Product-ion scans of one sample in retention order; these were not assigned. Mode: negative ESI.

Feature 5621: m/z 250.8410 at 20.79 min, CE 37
100.9464 <100%> 126.9053 <11%> 250.8406 <20%>

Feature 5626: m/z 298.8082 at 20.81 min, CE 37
73.5772 <31%> 87.0528 <20%> 92.4388 <22%> 106.6486 <22%> 126.9054 <100%> 131.6009 <23%> 240.0795 <24%> 252.4955 <26%> 262.5633 <22%> 266.4189 <23%>

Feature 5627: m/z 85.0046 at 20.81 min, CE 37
74.7132 <84%> 83.2827 <66%> 85.0043 <100%>

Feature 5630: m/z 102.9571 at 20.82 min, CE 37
50.8514 <4%> 55.0912 <4%> 58.1426 <5%> 59.0139 <100%> 66.1243 <4%> 68.2703 <4%> 72.2777 <7%> 73.2692 <4%> 87.8299 <4%> 95.1568 <4%>

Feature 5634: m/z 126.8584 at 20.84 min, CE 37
126.9054 <100%>

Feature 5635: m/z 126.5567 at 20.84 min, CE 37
126.9054 <100%> 127.0503 <1%>

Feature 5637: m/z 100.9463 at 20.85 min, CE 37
84.9514 <4%> 100.9464 <100%>

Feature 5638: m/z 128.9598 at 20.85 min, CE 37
54.4686 <41%> 57.5419 <44%> 62.4084 <44%> 72.4181 <100%> 80.7084 <44%>

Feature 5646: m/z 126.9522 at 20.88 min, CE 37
126.9055 <100%>

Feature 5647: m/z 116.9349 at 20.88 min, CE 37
59.3726 <9%> 62.4819 <8%> 63.9822 <8%> 73.0297 <72%> 83.5332 <8%> 116.9350 <100%>

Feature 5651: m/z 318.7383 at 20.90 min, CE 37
51.9444 <10%> 62.9515 <12%> 126.9055 <45%> 318.7401 <100%>

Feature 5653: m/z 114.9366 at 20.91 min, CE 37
51.4263 <5%> 64.5633 <5%> 81.8967 <4%> 106.3066 <5%> 108.9041 <5%> 114.9368 <100%>

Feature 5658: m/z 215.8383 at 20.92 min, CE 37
53.3962 <2%> 59.1309 <2%> 72.4041 <3%> 76.5152 <2%> 78.8373 <2%> 79.1675 <2%> 80.6459 <2%> 126.9055 <48%> 169.0313 <2%> 215.8385 <100%>

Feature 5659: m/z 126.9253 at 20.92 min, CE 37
126.9054 <100%> 127.0499 <1%>

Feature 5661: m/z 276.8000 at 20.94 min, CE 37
126.9053 <100%> 276.8002 <79%>

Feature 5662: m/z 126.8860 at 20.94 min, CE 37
126.9055 <100%> 127.0520 <1%>

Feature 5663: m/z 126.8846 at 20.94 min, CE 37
126.9053 <100%> 127.0517 <1%>

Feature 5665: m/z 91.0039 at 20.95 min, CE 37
70.7892 <20%> 71.5686 <100%> 73.2452 <21%>

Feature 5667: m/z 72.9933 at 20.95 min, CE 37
51.8378 <83%> 72.9933 <100%>

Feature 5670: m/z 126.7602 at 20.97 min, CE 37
126.9054 <100%>

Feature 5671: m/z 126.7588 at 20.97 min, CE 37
126.9054 <100%> 127.0492 <1%>

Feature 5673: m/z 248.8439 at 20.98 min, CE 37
98.9494 <100%> 112.9861 <7%> 126.9054 <9%> 248.8441 <18%>

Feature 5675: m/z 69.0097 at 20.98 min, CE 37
52.3096 <100%>

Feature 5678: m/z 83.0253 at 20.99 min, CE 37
72.3883 <12%> 72.3917 <8%> 76.1131 <7%> 83.0254 <100%>

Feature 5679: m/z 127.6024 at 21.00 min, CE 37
58.9086 <100%> 64.7680 <100%> 69.2648 <91%>

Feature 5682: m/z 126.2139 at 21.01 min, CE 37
54.6577 <49%> 72.6733 <100%> 74.1714 <49%> 77.8678 <44%> 113.3781 <47%> 126.2150 <81%>

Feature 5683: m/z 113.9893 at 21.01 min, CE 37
91.9233 <100%> 102.4704 <99%>

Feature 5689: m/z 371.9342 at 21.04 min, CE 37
126.9052 <100%>

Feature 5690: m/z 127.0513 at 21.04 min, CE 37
126.9053 <100%> 127.0495 <1%>

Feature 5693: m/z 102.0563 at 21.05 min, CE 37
50.0682 <48%> 59.0356 <45%> 59.5291 <44%> 61.2225 <41%> 73.6269 <48%> 86.4906 <49%> 97.2643 <50%> 97.5544 <49%> 102.0566 <100%>

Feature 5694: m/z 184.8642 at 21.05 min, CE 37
57.7992 <4%> 60.3790 <4%> 71.2937 <22%> 109.9358 <4%> 126.9054 <100%> 143.5516 <4%> 153.2073 <4%> 184.8652 <30%>

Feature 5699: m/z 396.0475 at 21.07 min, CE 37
124.9834 <11%> 126.9053 <16%> 150.0189 <15%> 167.0443 <15%> 302.7094 <12%> 304.0539 <26%> 328.0599 <100%> 350.0403 <94%>

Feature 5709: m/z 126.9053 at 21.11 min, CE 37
126.9053 <100%>

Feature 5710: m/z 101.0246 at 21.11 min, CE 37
84.9515 <100%>

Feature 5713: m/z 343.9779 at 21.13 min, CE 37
65.4093 <7%> 72.3832 <14%> 98.9494 <100%> 126.5488 <8%> 174.3999 <6%> 188.0840 <8%> 287.4695 <7%> 318.4706 <7%>

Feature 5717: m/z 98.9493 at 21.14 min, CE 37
82.9543 <4%> 98.9492 <100%>

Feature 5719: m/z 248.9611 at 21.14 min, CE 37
98.9494 <100%> 112.9859 <9%> 126.9056 <10%>

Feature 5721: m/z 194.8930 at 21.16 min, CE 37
126.9054 <100%> 194.8932 <4%>

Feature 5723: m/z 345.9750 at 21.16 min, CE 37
73.4068 <29%> 100.9468 <100%> 118.4705 <31%> 186.3175 <28%> 324.2554 <30%>

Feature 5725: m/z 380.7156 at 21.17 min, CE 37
126.9053 <100%> 380.7159 <14%>

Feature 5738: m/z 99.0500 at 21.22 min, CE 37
82.9544 <100%>

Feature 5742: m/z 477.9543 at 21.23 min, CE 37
60.7387 <2%> 71.1813 <5%> 71.1853 <5%> 94.2320 <2%> 97.3825 <2%> 126.9055 <100%> 150.0178 <3%> 286.6511 <2%> 297.5838 <2%> 328.0606 <12%>

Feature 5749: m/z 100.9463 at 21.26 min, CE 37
84.9514 <5%> 100.9463 <100%>

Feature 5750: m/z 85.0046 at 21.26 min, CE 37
66.9394 <38%> 72.2777 <100%> 85.0046 <35%>

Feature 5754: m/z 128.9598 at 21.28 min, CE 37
68.4901 <71%> 72.4015 <100%> 74.4146 <80%> 83.5197 <78%>

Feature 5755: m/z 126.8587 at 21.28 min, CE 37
126.9054 <100%>

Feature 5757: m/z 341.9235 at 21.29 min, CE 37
60.9472 <5%> 69.9333 <5%> 71.9567 <9%> 71.9603 <7%> 86.1224 <5%> 88.9872 <4%> 126.9054 <100%> 134.1599 <4%> 243.0145 <4%> 252.1325 <5%>

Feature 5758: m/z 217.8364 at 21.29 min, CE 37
99.0951 <5%> 126.9057 <39%> 144.1333 <5%> 188.0665 <5%> 191.9234 <5%> 217.8371 <100%>

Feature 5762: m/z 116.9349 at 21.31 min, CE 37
73.0296 <87%> 73.0767 <10%> 116.9351 <100%>

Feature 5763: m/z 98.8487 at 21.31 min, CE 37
82.9544 <100%>

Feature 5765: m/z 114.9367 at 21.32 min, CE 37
59.7805 <4%> 72.4017 <5%> 91.5093 <3%> 93.0949 <3%> 94.3588 <3%> 102.3671 <3%> 114.9367 <100%>

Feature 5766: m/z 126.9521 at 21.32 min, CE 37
126.9054 <100%> 127.0500 <1%>

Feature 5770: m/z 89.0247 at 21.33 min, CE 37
59.9475 <13%> 61.3002 <13%> 70.4516 <100%> 70.4559 <60%> 71.0021 <13%> 89.0248 <54%>

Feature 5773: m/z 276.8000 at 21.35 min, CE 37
126.9054 <100%> 276.8002 <89%>

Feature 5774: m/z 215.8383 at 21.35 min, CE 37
63.3155 <3%> 70.8015 <23%> 76.3694 <3%> 116.2327 <3%> 126.9054 <62%> 215.8385 <100%>

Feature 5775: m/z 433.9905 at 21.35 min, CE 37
51.6217 <3%> 57.8035 <2%> 71.1475 <2%> 72.4015 <2%> 122.1949 <2%> 124.3209 <2%> 126.9055 <100%> 289.1553 <2%> 307.0782 <4%>

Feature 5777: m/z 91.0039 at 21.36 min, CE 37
57.5976 <72%> 73.0113 <100%>

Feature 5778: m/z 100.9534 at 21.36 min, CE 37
84.9514 <100%>

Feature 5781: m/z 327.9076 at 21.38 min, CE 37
126.9055 <100%> 127.0517 <2%> 128.0357 <11%> 150.0176 <14%> 160.0082 <3%> 167.0445 <10%> 179.0463 <6%> 181.0603 <13%> 199.0170 <3%> 207.0396 <9%> 219.0391 <3%> 221.0553 <7%> 238.0816 <17%> 250.0815 <10%> 253.0279 <8%> 294.0711 <19%>

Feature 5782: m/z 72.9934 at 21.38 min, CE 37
72.4197 <61%> 72.4233 <52%> 72.9935 <100%>

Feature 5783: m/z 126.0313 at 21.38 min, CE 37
59.9919 <51%> 60.9840 <58%> 63.8621 <53%> 71.1379 <52%> 126.0313 <100%>

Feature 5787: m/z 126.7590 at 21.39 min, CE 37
126.9055 <100%> 127.0518 <1%>

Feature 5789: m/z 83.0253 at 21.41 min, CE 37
62.1523 <7%> 65.2626 <9%> 68.1916 <6%> 69.5529 <7%> 71.2497 <7%> 71.8032 <7%> 72.4041 <15%> 83.0253 <100%>

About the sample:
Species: Mus musculus
Acquired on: Thermo Q Exactive Plus Orbitrap
Study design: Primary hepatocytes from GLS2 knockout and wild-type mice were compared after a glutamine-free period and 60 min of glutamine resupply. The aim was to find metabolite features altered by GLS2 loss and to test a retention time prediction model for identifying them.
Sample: time: 60 min after glutamine; material: primary hepatocytes; treatment: 5 mM glutamine resupply after glutamine-free medium; genotype: wild type; chromatography: Other; HILICpak VT50 2D column (150 mm x 2.0 mm, 5 µm particle size, Shodex, Japan)
Data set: GLS2KO vs WT mouse hepatocytes
Repository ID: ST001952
